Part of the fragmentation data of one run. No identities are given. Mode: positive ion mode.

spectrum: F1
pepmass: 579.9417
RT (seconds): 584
563.385, 6
505.350, 6
485.354, 6
445.325, 7
427.313, 6
389.266, 7
371.248, 13
369.270, 7
313.203, 9
311.227, 10
291.226, 6
255.170, 5
233.185, 8
231.204, 21
185.143, 6
175.140, 15
174.163, 12
173.159, 100
117.094, 35
116.117, 6
115.116, 44
87.049, 6

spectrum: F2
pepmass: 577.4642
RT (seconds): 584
575.424, 8
574.512, 5
445.317, 8
429.295, 5
400.329, 9
399.321, 19
387.279, 5
371.251, 9
369.270, 9
311.228, 7
233.181, 12
232.206, 5
231.202, 14
185.139, 5
175.140, 16
174.161, 13
173.159, 100
157.128, 4
118.098, 5
117.093, 33
115.115, 52
87.047, 5

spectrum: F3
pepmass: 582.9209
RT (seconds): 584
582.921, 100
581.403, 1
580.441, 8
579.436, 6
563.388, 1
505.357, 1
430.294, 1
429.295, 2
427.316, 1
399.323, 2
387.280, 1
369.270, 2
311.232, 1
233.184, 1
231.201, 2
173.158, 8
117.095, 2
115.115, 5
115.077, 1
81.033, 1
59.053, 1

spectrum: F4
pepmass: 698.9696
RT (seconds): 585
698.972, 100
676.469, 3
675.965, 4
675.465, 7
649.429, 3
581.365, 2
580.439, 7
579.438, 13
539.434, 3
475.302, 3
417.263, 4
399.318, 2
399.246, 4
359.211, 3
355.081, 3
341.198, 4
261.178, 5
203.134, 11
145.092, 3
117.095, 3
87.046, 48
81.034, 4

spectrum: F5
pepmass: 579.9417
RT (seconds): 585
563.390, 5
503.370, 4
487.337, 5
485.357, 6
445.327, 7
429.296, 9
399.327, 5
371.251, 6
369.276, 8
311.230, 7
289.247, 6
233.184, 9
231.203, 14
185.142, 4
175.138, 21
174.160, 7
173.159, 100
117.095, 41
116.119, 6
115.115, 51
87.047, 8
59.052, 5

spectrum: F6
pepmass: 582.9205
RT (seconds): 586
582.921, 100
581.385, 1
580.441, 4
579.440, 4
543.403, 1
505.354, 1
447.304, 1
445.324, 1
430.300, 1
429.295, 2
427.314, 1
371.248, 1
369.274, 2
311.226, 1
231.203, 2
174.164, 1
173.160, 11
117.095, 2
116.119, 1
115.115, 7

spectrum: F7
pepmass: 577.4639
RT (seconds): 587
575.431, 7
574.519, 5
563.392, 7
485.360, 6
400.325, 5
399.324, 13
387.278, 5
371.252, 11
369.275, 7
311.227, 9
289.247, 7
233.184, 14
231.203, 14
175.139, 17
174.163, 8
173.159, 100
172.121, 5
117.095, 37
116.056, 6
115.115, 59
81.036, 5
59.053, 6

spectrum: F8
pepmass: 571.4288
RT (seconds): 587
569.466, 20
534.052, 9
503.359, 11
487.335, 11
400.331, 9
399.320, 26
387.275, 9
371.247, 17
311.225, 15
177.119, 9
175.139, 12
174.163, 9
173.159, 100
117.094, 35
115.116, 55
87.049, 11

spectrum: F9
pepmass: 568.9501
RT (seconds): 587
567.411, 16
503.375, 13
445.317, 18
387.279, 18
372.253, 14
371.254, 28
311.326, 12
310.321, 45
299.319, 13
283.295, 28
282.287, 35
231.198, 19
226.957, 27
175.141, 17
174.163, 28
173.160, 100
158.968, 39
117.097, 27
115.116, 59
81.034, 14

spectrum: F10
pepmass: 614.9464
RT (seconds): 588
613.442, 30
612.937, 28
612.451, 44
611.945, 100
611.446, 85
594.929, 35
594.422, 31
583.410, 18
582.922, 19
582.413, 32
371.252, 39
233.187, 19
226.962, 23
177.123, 26
175.136, 28
158.970, 18
157.126, 73
117.095, 35
115.116, 19
115.078, 47
99.085, 26
87.046, 34

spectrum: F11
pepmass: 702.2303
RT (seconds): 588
445.133, 8
430.101, 10
429.101, 24
373.102, 8
372.112, 11
371.112, 32
361.038, 8
360.039, 14
359.039, 40
357.078, 18
356.081, 34
355.080, 100
341.028, 7
300.071, 12
299.071, 47
297.092, 14
285.019, 23
281.060, 8
225.051, 14
224.071, 9
223.071, 46
167.061, 10

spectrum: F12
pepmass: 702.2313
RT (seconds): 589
445.133, 8
430.101, 10
429.100, 22
373.101, 8
372.113, 10
371.112, 29
361.037, 8
360.039, 13
359.039, 41
357.078, 18
356.081, 34
355.080, 100
300.071, 12
299.071, 52
297.091, 12
285.018, 26
281.059, 8
225.051, 17
224.071, 9
223.071, 46
167.061, 11
149.049, 7

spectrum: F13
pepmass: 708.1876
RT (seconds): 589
708.185, 45
432.098, 22
431.100, 21
373.106, 26
372.114, 18
362.038, 25
361.038, 39
360.041, 22
359.075, 21
359.039, 24
358.077, 49
357.078, 100
356.082, 57
355.080, 41
302.067, 21
301.068, 37
300.071, 37
299.071, 34
285.019, 22
225.068, 34
224.071, 21
223.071, 42

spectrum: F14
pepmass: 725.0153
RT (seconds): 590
723.508, 6
722.502, 5
722.012, 5
685.449, 5
475.319, 6
417.257, 5
341.201, 6
319.221, 8
281.257, 12
261.180, 9
233.186, 8
229.149, 5
204.137, 4
203.134, 20
200.132, 6
175.137, 4
145.091, 8
141.171, 5
117.095, 14
103.079, 4
99.083, 5
87.047, 100

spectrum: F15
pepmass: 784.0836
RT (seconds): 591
780.547, 13
737.520, 6
545.389, 7
487.336, 8
482.384, 7
291.228, 11
255.163, 9
233.182, 35
226.960, 17
215.153, 11
186.131, 19
175.138, 60
158.968, 11
157.124, 8
117.095, 100
90.981, 7
87.045, 15
81.034, 11

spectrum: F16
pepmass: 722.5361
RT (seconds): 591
722.534, 6
721.020, 6
720.526, 4
719.509, 4
719.460, 4
475.301, 4
341.199, 4
281.255, 7
261.177, 11
233.180, 9
204.140, 5
203.134, 39
200.126, 14
175.138, 13
145.089, 11
117.095, 23
87.047, 100

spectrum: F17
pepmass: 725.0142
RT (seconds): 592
261.179, 7
233.180, 9
229.150, 6
204.137, 4
203.135, 28
200.128, 10
175.138, 9
145.090, 9
117.094, 13
88.050, 6
87.047, 100

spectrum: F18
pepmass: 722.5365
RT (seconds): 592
720.510, 6
417.258, 6
341.203, 4
319.220, 5
281.255, 5
261.177, 12
233.181, 10
203.134, 25
200.128, 5
175.139, 14
157.128, 5
145.091, 9
117.095, 17
115.078, 4
88.051, 6
87.047, 100

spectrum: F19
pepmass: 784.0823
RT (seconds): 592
505.349, 8
447.312, 8
429.295, 10
389.263, 9
349.271, 10
331.224, 10
313.210, 10
292.230, 10
291.222, 12
251.194, 9
233.182, 55
215.154, 12
203.137, 8
186.129, 15
175.139, 73
157.108, 10
117.094, 100
101.100, 9
101.063, 8
99.084, 12
87.048, 14
81.033, 8

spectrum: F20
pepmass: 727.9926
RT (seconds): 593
727.993, 100
725.609, 4
707.485, 2
704.993, 3
704.495, 5
685.455, 2
591.385, 3
533.347, 2
515.331, 2
475.308, 3
417.259, 5
359.217, 2
341.200, 2
319.221, 2
261.180, 5
203.134, 13
200.127, 5
145.090, 3
133.091, 2
117.096, 3
88.052, 2
87.047, 46

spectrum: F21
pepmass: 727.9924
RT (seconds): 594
727.993, 100
725.604, 4
725.004, 2
707.473, 3
704.990, 4
704.492, 4
591.385, 2
533.347, 3
417.261, 2
399.244, 2
359.218, 2
341.207, 3
319.218, 4
261.178, 4
229.152, 2
203.135, 12
200.128, 6
145.091, 4
117.095, 2
88.050, 3
87.047, 43
81.033, 2

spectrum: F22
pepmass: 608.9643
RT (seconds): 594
607.429, 32
607.335, 11
606.456, 23
605.429, 16
593.336, 11
543.394, 9
427.311, 10
387.282, 16
369.271, 9
283.275, 37
233.181, 24
231.204, 21
175.139, 24
173.160, 100
157.125, 14
118.097, 10
117.094, 42
115.114, 41
87.045, 12

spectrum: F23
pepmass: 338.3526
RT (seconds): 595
338.356, 12
267.207, 34
266.197, 12
135.123, 12
135.104, 14
134.101, 100
121.104, 17
97.104, 12

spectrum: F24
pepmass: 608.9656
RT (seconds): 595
607.429, 6
605.470, 7
445.325, 8
429.289, 12
387.288, 9
371.255, 12
369.275, 10
311.228, 7
283.269, 19
233.183, 8
232.207, 6
231.204, 16
200.961, 8
185.138, 11
175.139, 24
174.163, 17
173.161, 100
133.090, 7
117.095, 46
115.116, 51
87.046, 11
81.034, 8

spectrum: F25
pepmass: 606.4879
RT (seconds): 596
604.441, 8
603.423, 16
445.327, 7
371.253, 9
369.275, 5
311.227, 6
283.273, 6
255.162, 5
233.182, 21
231.203, 19
214.162, 6
185.140, 6
175.139, 22
174.165, 14
173.160, 100
158.970, 5
157.128, 6
117.095, 36
115.115, 48
99.083, 7
87.047, 13
81.035, 5

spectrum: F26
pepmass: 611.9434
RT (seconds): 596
611.945, 100
610.358, 2
609.356, 4
601.444, 1
563.393, 2
485.362, 1
445.326, 1
429.295, 1
427.320, 1
371.254, 2
369.272, 1
311.234, 1
283.273, 3
231.201, 2
185.141, 1
174.163, 2
173.160, 10
117.095, 4
115.116, 6
115.080, 1
99.085, 2
87.045, 1

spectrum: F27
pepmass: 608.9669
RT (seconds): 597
487.340, 5
485.358, 5
447.309, 5
429.305, 7
427.321, 5
371.257, 8
369.274, 8
289.249, 8
283.274, 9
233.185, 11
231.204, 25
185.141, 6
175.139, 15
174.163, 15
173.160, 100
157.130, 5
117.096, 42
116.118, 8
115.116, 59
101.101, 6
87.047, 6
81.034, 5

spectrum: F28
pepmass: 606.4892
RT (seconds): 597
604.454, 5
603.425, 5
429.296, 6
371.254, 7
369.277, 7
311.233, 5
233.183, 10
231.204, 14
185.142, 8
175.138, 20
174.164, 6
173.161, 100
157.129, 6
117.095, 36
116.119, 6
115.116, 49
87.046, 5
81.036, 4

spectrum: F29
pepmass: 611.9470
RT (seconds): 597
611.946, 100
610.431, 1
610.368, 1
609.359, 2
485.368, 1
445.328, 1
429.299, 2
387.289, 1
371.257, 2
369.275, 1
313.211, 1
311.233, 2
283.273, 2
231.202, 2
185.144, 1
174.164, 1
173.160, 14
117.095, 3
116.120, 1
115.115, 6
87.048, 1
81.034, 1

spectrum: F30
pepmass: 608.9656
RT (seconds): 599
607.435, 8
485.362, 5
429.294, 6
427.317, 5
371.257, 7
369.274, 9
311.227, 7
283.275, 5
233.184, 6
231.203, 15
185.141, 9
175.140, 13
174.164, 10
173.160, 100
157.127, 4
117.095, 27
115.116, 51
81.033, 4

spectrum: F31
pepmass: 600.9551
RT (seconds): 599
599.439, 6
598.484, 9
507.441, 9
487.347, 6
445.332, 7
430.294, 8
427.317, 7
387.288, 10
371.248, 10
369.271, 12
311.230, 8
233.184, 9
231.207, 8
197.019, 5
177.119, 6
175.138, 17
173.161, 100
133.088, 8
118.098, 6
117.095, 33
115.116, 51
115.086, 6

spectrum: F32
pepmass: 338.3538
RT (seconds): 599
338.354, 10
267.213, 14
266.196, 14
135.116, 15
134.102, 100
102.094, 12

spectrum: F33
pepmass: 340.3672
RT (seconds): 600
340.367, 100
338.294, 70
267.206, 6
214.222, 3
134.099, 8
88.079, 4

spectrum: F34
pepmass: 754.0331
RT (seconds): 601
733.518, 5
707.467, 4
475.309, 4
417.257, 4
319.222, 7
261.179, 16
233.183, 11
229.149, 6
203.135, 35
200.126, 6
175.138, 19
145.090, 10
117.094, 17
115.079, 5
88.049, 5
87.046, 100
81.032, 4

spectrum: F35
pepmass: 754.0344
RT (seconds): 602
475.296, 4
261.177, 12
233.181, 8
229.150, 6
204.137, 5
203.134, 28
200.128, 11
175.138, 9
145.089, 14
117.094, 13
99.084, 4
87.046, 100
81.034, 4

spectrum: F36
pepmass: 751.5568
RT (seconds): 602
749.524, 5
359.216, 4
319.223, 9
291.224, 4
261.179, 12
233.183, 13
203.134, 29
200.127, 7
176.142, 4
175.139, 13
145.091, 8
117.094, 17
99.083, 6
87.047, 100

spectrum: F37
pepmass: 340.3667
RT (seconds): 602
340.367, 87
338.294, 100
267.204, 7
266.197, 8
134.101, 26

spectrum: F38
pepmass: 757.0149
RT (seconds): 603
757.014, 100
754.033, 3
734.008, 3
733.513, 2
707.465, 2
591.381, 2
533.345, 2
417.254, 4
359.213, 3
341.205, 3
319.222, 3
261.174, 4
229.151, 3
204.139, 2
203.134, 14
200.127, 6
157.127, 2
145.091, 6
117.092, 2
88.049, 3
87.047, 42
81.032, 2

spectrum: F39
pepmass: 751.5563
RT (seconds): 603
751.551, 4
417.258, 5
319.221, 4
261.178, 9
233.185, 7
203.134, 28
200.128, 8
175.139, 7
157.128, 5
145.090, 11
117.095, 14
99.084, 4
87.046, 100

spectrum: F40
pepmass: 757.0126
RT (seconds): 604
757.014, 100
755.037, 3
754.530, 2
754.029, 2
733.512, 2
591.384, 2
475.298, 3
417.255, 3
399.245, 3
359.215, 2
341.201, 2
319.221, 3
261.175, 5
229.150, 3
204.135, 2
203.134, 15
200.128, 4
157.126, 2
145.090, 6
117.095, 3
87.046, 40
81.034, 3

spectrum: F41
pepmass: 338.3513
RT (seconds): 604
338.354, 12
267.207, 15
266.197, 13
135.105, 15
134.099, 100
128.110, 14

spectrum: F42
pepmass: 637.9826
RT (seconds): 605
635.456, 33
621.442, 32
333.196, 26
311.304, 34
309.290, 30
283.272, 59
231.199, 41
226.957, 27
199.212, 27
191.133, 34
177.120, 40
175.141, 34
173.159, 91
171.178, 36
117.093, 62
115.114, 71
107.970, 26
89.063, 47
87.047, 100
85.104, 47

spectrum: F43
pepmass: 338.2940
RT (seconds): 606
338.293, 100
268.210, 2
267.205, 8
266.196, 4
135.104, 5
134.101, 19

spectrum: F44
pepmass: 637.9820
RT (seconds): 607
621.437, 8
487.335, 6
429.290, 8
427.309, 9
371.253, 6
355.082, 6
309.283, 5
289.251, 6
283.274, 11
233.184, 13
232.205, 6
231.202, 32
185.141, 7
175.138, 22
174.163, 13
173.159, 100
133.087, 5
117.095, 30
115.115, 47
87.047, 15

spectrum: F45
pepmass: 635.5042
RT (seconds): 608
633.438, 9
621.439, 7
487.335, 8
445.327, 7
429.296, 10
371.254, 6
369.267, 7
347.287, 7
309.287, 10
289.243, 7
283.271, 6
233.181, 17
231.202, 27
185.140, 7
175.137, 14
174.162, 11
173.159, 100
171.142, 7
117.095, 35
115.115, 57
115.076, 7
87.046, 14

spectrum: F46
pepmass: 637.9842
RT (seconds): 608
621.436, 6
429.293, 8
427.314, 5
387.281, 5
369.270, 5
311.224, 7
291.226, 5
289.248, 5
283.273, 5
233.181, 11
231.202, 20
214.162, 6
185.139, 11
175.139, 11
174.162, 12
173.159, 100
117.094, 32
115.115, 41
115.079, 4
99.084, 5
87.047, 7
81.034, 5

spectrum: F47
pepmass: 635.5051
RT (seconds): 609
633.455, 4
621.446, 4
429.295, 8
371.252, 5
369.268, 4
289.244, 6
233.182, 13
231.202, 21
214.162, 4
185.140, 5
175.139, 15
174.161, 10
173.159, 100
157.127, 4
117.094, 31
116.119, 5
115.115, 41
87.047, 5

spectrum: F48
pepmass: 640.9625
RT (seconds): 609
640.963, 100
639.439, 1
621.421, 1
601.437, 1
503.370, 1
430.291, 1
429.290, 2
427.313, 1
387.279, 1
371.249, 2
369.271, 1
313.207, 1
311.228, 2
231.205, 2
185.142, 1
174.163, 1
173.159, 14
117.095, 2
115.115, 7
87.047, 1

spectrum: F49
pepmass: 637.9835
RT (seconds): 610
563.393, 4
487.336, 5
429.292, 6
427.317, 4
371.248, 8
369.270, 6
311.228, 6
289.244, 8
233.183, 11
231.203, 19
185.140, 6
175.137, 9
174.161, 9
173.159, 100
117.094, 23
116.120, 4
115.115, 44
87.046, 7

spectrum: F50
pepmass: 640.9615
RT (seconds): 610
640.963, 100
639.456, 1
621.430, 1
563.398, 1
543.397, 1
505.351, 1
487.337, 1
485.358, 1
447.306, 1
445.322, 1
429.293, 1
387.285, 1
371.250, 1
369.269, 1
311.230, 1
231.202, 2
185.139, 2
174.162, 2
173.159, 11
117.093, 1
115.115, 6
81.034, 1

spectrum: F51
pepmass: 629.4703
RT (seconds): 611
627.495, 84
626.490, 8
626.439, 10
625.928, 8
429.295, 12
371.247, 9
371.108, 15
359.039, 11
357.080, 12
356.081, 19
355.079, 32
300.073, 9
299.070, 27
286.016, 9
285.018, 8
233.180, 8
231.201, 18
223.070, 17
173.159, 100
117.093, 25
115.115, 42
81.034, 11

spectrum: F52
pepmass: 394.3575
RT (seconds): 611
394.357, 100
324.273, 1
323.269, 4
322.262, 2
135.103, 1
134.100, 12

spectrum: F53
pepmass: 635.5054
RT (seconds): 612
487.338, 5
445.324, 6
429.300, 8
371.249, 8
369.269, 9
311.226, 6
289.246, 5
233.180, 12
231.203, 18
214.161, 6
185.140, 6
175.138, 15
174.162, 12
173.159, 100
117.094, 31
115.115, 50
101.098, 5
99.084, 5
81.033, 6

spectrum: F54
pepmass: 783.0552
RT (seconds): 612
783.053, 8
780.559, 4
762.525, 5
417.260, 6
341.207, 4
319.219, 7
261.177, 11
233.182, 11
229.148, 4
203.134, 34
200.126, 8
175.138, 13
145.090, 12
117.093, 16
99.083, 5
88.049, 6
87.047, 100
81.032, 4

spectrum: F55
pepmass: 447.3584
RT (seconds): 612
445.326, 6
445.251, 28
399.248, 7
167.034, 6
150.030, 10
149.028, 100
85.102, 6

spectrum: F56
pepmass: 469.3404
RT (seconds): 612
469.340, 100
466.544, 4
329.180, 14
239.152, 5
171.010, 4

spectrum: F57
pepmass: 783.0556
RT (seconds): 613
783.055, 5
591.384, 4
417.255, 6
319.220, 5
261.177, 12
233.182, 6
229.148, 5
203.134, 32
200.127, 15
175.138, 11
157.125, 5
145.090, 14
117.095, 13
115.079, 4
88.049, 6
87.046, 100
81.033, 6

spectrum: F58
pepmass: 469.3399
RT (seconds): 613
469.339, 100
467.543, 3
467.373, 5
329.183, 9
199.079, 4
171.011, 4

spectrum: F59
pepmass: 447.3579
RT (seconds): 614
445.323, 10
445.253, 28
399.245, 6
167.042, 7
150.030, 6
149.028, 100
85.104, 8

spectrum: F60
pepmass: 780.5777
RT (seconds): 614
417.253, 5
319.217, 5
261.176, 12
233.183, 9
203.134, 28
200.127, 11
175.138, 17
157.127, 5
145.090, 12
117.094, 22
115.077, 5
99.083, 5
88.050, 5
87.047, 100
81.032, 5

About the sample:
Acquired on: maXis
Method: C18 RP-UHPLC, maXis Impact, positive mode
Run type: blank
